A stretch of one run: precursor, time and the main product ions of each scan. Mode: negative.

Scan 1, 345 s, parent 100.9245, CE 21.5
70.548	9
100.925	100

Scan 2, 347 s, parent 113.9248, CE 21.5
68.994	24
69.998	21
70.922	7
70.926	4
89.973	1
97.930	11
113.925	100

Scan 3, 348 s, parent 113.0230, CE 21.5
68.994	100

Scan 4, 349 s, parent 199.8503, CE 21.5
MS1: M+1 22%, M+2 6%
99.924	3
115.020	1
122.085	1
127.109	1
154.135	1
199.850	100

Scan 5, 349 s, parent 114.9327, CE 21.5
62.083	2
68.994	12
77.941	2
86.916	2
97.930	9
99.924	71
114.933	100

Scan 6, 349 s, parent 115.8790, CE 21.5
71.212	12
99.924	100
115.879	8

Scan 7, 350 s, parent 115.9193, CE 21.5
70.593	1
99.924	10
115.919	100

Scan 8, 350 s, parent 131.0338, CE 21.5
87.044	18
93.888	7
99.924	52
113.925	100

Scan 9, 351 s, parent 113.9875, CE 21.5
68.994	100
69.998	84
92.951	4
97.930	36
113.988	14

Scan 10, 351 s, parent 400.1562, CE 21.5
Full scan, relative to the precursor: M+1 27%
99.918	11
99.924	86
100.932	20
115.920	39
122.143	8
144.922	38
237.974	11
239.873	7
354.875	9
355.158	100

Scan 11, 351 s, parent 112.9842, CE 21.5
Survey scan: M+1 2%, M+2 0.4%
68.994	100
112.984	10

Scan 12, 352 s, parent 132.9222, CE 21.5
100.932	7
115.919	100
116.919	4
132.922	19

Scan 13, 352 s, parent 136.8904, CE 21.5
93.033	7
93.108	3
136.891	100

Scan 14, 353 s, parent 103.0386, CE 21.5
57.033	88
59.048	19
68.957	22
100.924	100
103.038	76

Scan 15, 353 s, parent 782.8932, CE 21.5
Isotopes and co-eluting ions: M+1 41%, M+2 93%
99.925	3
100.932	18
115.919	45
158.974	100
205.817	3
371.658	3
526.690	3
611.086	3
646.439	3

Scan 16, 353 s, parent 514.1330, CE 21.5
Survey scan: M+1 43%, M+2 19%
70.037	14
70.041	54
99.924	97
116.927	10
158.974	11
199.850	78
200.858	100
258.900	14
355.158	62
455.081	13

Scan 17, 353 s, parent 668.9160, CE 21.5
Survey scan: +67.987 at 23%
62.912	15
70.092	100
70.096	65
75.973	16
262.072	18

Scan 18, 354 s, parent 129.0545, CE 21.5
68.066	60
68.069	48
85.028	93
99.924	100

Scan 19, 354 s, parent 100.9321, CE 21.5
71.099	1
71.103	2
100.932	100

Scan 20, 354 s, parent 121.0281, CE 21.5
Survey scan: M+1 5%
70.943	3
70.947	6
117.836	2
121.028	100

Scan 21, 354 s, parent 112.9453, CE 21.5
68.994	100

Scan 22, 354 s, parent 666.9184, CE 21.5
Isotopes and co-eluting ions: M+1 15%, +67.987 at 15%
71.066	100
71.070	39
153.047	23
158.974	45
204.253	26
236.948	31
375.734	26
428.910	25
430.909	36

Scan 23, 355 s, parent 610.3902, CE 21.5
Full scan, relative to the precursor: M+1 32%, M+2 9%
355.158	100

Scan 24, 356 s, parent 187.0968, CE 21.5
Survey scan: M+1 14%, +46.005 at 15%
99.924	11
113.925	8
125.096	54
142.897	11
142.928	7
143.898	11
158.892	13
159.893	19
165.992	5
187.097	100

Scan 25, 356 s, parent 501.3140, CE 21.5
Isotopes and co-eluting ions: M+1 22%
115.976	2
121.977	2
124.013	2
243.796	2
251.842	3
273.248	2
378.736	2
427.113	2
451.241	3
501.314	100

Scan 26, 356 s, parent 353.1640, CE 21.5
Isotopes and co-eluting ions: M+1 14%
71.064	7
71.068	2
114.933	6
172.947	1
239.765	2
353.164	100

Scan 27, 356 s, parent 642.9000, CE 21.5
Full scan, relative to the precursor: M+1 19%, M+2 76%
52.627	15
54.530	13
54.657	16
54.913	15
61.851	14
70.417	100
97.888	15
125.539	18
164.300	16
301.877	16

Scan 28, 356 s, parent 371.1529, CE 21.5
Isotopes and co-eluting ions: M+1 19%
69.947	3
107.897	4
115.919	13
339.162	24
371.153	100

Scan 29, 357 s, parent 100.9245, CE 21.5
99.924	33
100.924	34
100.932	100
100.967	1

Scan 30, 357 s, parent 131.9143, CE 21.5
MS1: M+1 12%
70.904	7
99.924	9
100.932	4
115.919	100

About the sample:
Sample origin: Solanum lycopersicum
MS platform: Thermo Q Exactive Plus Orbitrap
Preparation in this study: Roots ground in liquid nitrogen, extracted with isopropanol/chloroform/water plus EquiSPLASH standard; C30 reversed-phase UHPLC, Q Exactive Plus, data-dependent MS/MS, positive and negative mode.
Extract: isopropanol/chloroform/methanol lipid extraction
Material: roots
Treatment: hypoxia (48 h waterlogging)
Strain: Moneymaker
Method: C30 reversed phase, negative mode
Project: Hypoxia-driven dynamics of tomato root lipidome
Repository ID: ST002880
